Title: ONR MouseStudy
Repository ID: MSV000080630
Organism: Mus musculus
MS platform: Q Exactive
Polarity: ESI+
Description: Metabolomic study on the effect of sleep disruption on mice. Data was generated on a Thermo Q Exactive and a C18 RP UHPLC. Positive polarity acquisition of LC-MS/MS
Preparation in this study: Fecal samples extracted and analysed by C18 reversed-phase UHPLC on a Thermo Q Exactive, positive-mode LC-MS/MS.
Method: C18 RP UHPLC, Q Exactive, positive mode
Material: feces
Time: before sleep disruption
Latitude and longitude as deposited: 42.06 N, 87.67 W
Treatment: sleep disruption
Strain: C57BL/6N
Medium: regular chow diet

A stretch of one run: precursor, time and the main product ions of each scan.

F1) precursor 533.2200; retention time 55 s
strong (>30%): 236.1279
medium (5-30%): 137.0598 237.1315 250.1432 267.1699
weak (<5%): 69.0629 70.0655 72.0810 138.0639 175.8892 179.0711 189.1227 240.1374 288.9782 312.7192 522.6012

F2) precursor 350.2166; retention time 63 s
strong (>30%): 350.2165
medium (5-30%): 70.0654 72.0810 81.0336 84.0808 86.0963 90.9767 110.0711 120.0806 138.0549 144.1383 224.1650 332.2063
weak (<5%): 74.0602 84.0442 129.1021 130.0862 136.0753 142.0870 188.0912 314.1954 327.0071

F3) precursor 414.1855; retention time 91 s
strong (>30%): 110.0713 156.0769
medium (5-30%): 157.0809 162.0550 208.0605 414.1812
weak (<5%): 70.0654 95.0604 111.0747 133.1010 151.1119 215.1275

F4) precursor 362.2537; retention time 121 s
strong (>30%): 362.2539
medium (5-30%): 57.0704 60.0449 70.0654 72.0811 74.0602 84.0810 86.0966 110.0712 116.0705 120.0806 130.0862 149.0235 166.0862 170.0606 192.0655 326.2319 344.2437
weak (<5%): 55.0548 84.0445 220.0607 345.2474

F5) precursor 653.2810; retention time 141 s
strong (>30%): 164.0706 311.1381 312.1437 452.2177
medium (5-30%): 140.0704 148.0756 165.0740 166.0861 287.1386 313.1516 337.1177 338.1236 339.1333 453.2209
weak (<5%): 86.0965 136.0760 239.1176 297.1232 309.1224 310.1299 478.1968 496.2065

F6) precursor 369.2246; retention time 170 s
strong (>30%): 369.2249
weak (<5%): 70.0654 81.0699 84.0809 86.0965 95.0854 110.0711 116.0704 156.0768 159.0917 160.0754 177.0552 177.1021 202.1445 325.1534 351.2134

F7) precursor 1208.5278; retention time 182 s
strong (>30%): 337.2520 462.2671
medium (5-30%): 126.0219 159.1167 199.1481 208.0637 209.1325 213.1638 227.1432 319.2415 338.2555 463.2701 480.2773 481.2808 498.2884 516.2991
weak (<5%): 211.1483 227.1781 241.1959 320.2456 499.2889 533.3241

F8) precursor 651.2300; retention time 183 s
strong (>30%): 536.2349 537.2386
medium (5-30%): 86.0965 341.1474 518.2260
weak (<5%): 70.0654 72.0811 120.0807 217.0719 500.2162 516.1862

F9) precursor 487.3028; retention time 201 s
strong (>30%): 81.0700 84.0809 93.0697 95.0855 105.0701 107.0856 109.1012 119.0855 121.1012 131.0849 133.1011 140.0680 145.1011 147.1168 159.1168 161.1324 171.1165 173.1321 177.0543 185.1322 187.1478 487.3023

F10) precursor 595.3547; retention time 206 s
strong (>30%): 122.0713
medium (5-30%): 110.0713 115.0212 123.0801 124.0872 126.0221 139.0976 149.0823 154.0433 167.0928 283.1226 337.2521 462.2670 577.3416 595.3525
weak (<5%): 81.0449 144.0478 209.1323 227.1432 301.1059 319.2434 437.2234

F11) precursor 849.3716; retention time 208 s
strong (>30%): 147.0440 177.0546 323.0910 439.1862
medium (5-30%): 72.0811 145.0284 178.0578 201.0545 218.1180 256.0606 291.0646 324.0953 411.1918 422.1604 440.1894 585.2243
weak (<5%): 86.0964 119.0491 148.0473 248.1282 412.1933 615.2305

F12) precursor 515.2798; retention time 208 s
strong (>30%): 177.0546 515.2812
medium (5-30%): 70.0654 126.0219 145.0283 178.0583 303.0863
weak (<5%): 81.0699 86.0965 95.0853 107.0855 109.0285 110.0712 127.0388 135.1164 140.0681 145.1005 159.1159 425.2506 447.3442 455.2598 462.2648

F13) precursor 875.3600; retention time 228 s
strong (>30%): 177.0546
medium (5-30%): 137.0597 145.0284 167.0704 178.0582 181.0486 291.1331
weak (<5%): 72.0810 189.0910 205.0466 217.0855 417.1533 565.2119 593.2025

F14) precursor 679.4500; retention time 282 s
strong (>30%): 679.4399
medium (5-30%): 55.0549 67.0547 70.0657 72.0811 79.0543 81.0700 84.0807 99.0806 123.1166 140.0684 174.1877 209.2009 367.2112

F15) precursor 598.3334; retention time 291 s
strong (>30%): 146.0601 162.0550 190.0499 208.0605 355.2634
medium (5-30%): 95.0855 163.0585 192.0650 209.0637 356.2669
weak (<5%): 67.0546 81.0700 93.0700 99.0804 107.0857 121.1012 145.1013 147.1165 159.1170 174.0550 191.0533 447.3467

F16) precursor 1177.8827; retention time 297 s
strong (>30%): 357.2792
medium (5-30%): 215.1797 339.2685 358.2824 375.2895
weak (<5%): 81.0701 121.1012 135.1168 147.1168 149.1325 161.1326 175.1482 181.1223 189.1638 195.1379 221.1538 229.1952 243.2105 247.1693 275.2000 321.2574 340.2718

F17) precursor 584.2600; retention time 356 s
strong (>30%): 299.1385
medium (5-30%): 227.1181 281.2946 282.2761 283.2820 286.1308 299.3052 300.1416
weak (<5%): 211.0863 269.1041 271.1080 271.1428 284.2848 287.1347 300.3081 538.5377 584.2640

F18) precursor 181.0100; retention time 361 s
strong (>30%): 116.9719 139.9879
medium (5-30%): 98.9612 117.9794 125.9723 139.0977 140.0818 140.9959 164.0820
weak (<5%): 57.9353 82.0289 98.0602 114.9563 121.0762 122.0712 123.0554 136.0869 138.0662 139.0866 141.0658 148.9620

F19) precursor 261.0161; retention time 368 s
strong (>30%): 176.0008 194.0108 238.0010
medium (5-30%): 152.9842 170.9953 195.0145
weak (<5%): 53.0044 97.0765 107.0605 133.8746 201.0779 206.2197 219.0881 219.9898

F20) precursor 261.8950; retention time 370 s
strong (>30%): 176.0004 194.0112 196.0064
medium (5-30%): 107.0603 136.0869 141.9998 148.0867 152.9839 154.9802 170.9952 172.9908 177.9960 195.0141 204.0768 238.0010 239.9960
weak (<5%): 108.9546 186.0737

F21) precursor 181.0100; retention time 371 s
strong (>30%): 116.9719 139.9879
medium (5-30%): 98.9613 117.9806 125.9723 140.9959 164.0819
weak (<5%): 57.9353 82.0291 114.9564 136.0869 139.0978 140.0818 141.0659 148.9620 171.9784

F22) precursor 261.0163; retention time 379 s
strong (>30%): 176.0002 194.0112
medium (5-30%): 152.9844 170.9951 195.0149 238.0005
weak (<5%): 89.8625 107.0607 116.9725 136.0868 177.0039 201.0771 202.0987 214.9848 219.0880 219.1244 219.9906 239.0031

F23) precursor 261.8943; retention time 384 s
strong (>30%): 176.0005 194.0109 196.0062 238.0008
medium (5-30%): 152.9846 170.9949 172.9906 177.9957 178.9872 195.0141 239.9963
weak (<5%): 60.0446 75.0852 90.9814 107.0601 139.9640 148.0575 154.9792 177.0045 244.1195

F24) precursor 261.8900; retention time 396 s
strong (>30%): 176.0005 194.0110 196.0068
medium (5-30%): 152.9844 154.9802 170.9951 172.9905 177.9957 195.0142 238.0013 239.9964
weak (<5%): 96.9416 107.0605 115.9634 128.9846 136.0864 165.0828 178.9875 201.0768 219.9908 239.0036 240.1243

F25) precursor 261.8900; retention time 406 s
strong (>30%): 176.0002 194.0109 196.0068 238.0014
medium (5-30%): 136.0871 152.9845 154.9800 170.9948 172.9902 177.9957 195.0138 239.9963
weak (<5%): 140.0829 177.0037 178.9878 184.9739 201.0768 203.0935 214.9864 221.1034 244.1185 247.8660

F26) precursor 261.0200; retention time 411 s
strong (>30%): 176.0003 194.0111 238.0011
medium (5-30%): 152.9846 170.9953 195.0145 201.0782
weak (<5%): 107.0604 128.9845 136.0861 148.0872 177.0041 214.9850 217.0269 219.1234 219.9901 239.0059

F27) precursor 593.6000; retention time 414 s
strong (>30%): 310.3081
medium (5-30%): 123.9890 309.3256 311.3134 327.3363
weak (<5%): 80.1013 183.8031 197.2457 244.0209 374.8772 432.2717

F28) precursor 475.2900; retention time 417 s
strong (>30%): 251.0465 307.1084 363.1713 364.1756
medium (5-30%): 57.0703 67.9567 80.0758 89.9516 162.9518 182.8003 195.9686 210.9131 260.7074 419.2359

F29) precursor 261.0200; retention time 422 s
strong (>30%): 176.0005 194.0110 238.0009
medium (5-30%): 152.9847 170.9951 195.0143
weak (<5%): 91.9289 107.0604 117.9594 148.0871 178.9866 191.0900 201.0775 202.0979 217.0275 219.9912 244.1198

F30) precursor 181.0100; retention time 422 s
strong (>30%): 116.9719 139.9878
medium (5-30%): 98.9612 125.9723 140.9958 164.0818
weak (<5%): 57.9352 117.9808 139.0979 140.0818 141.0657 148.9616
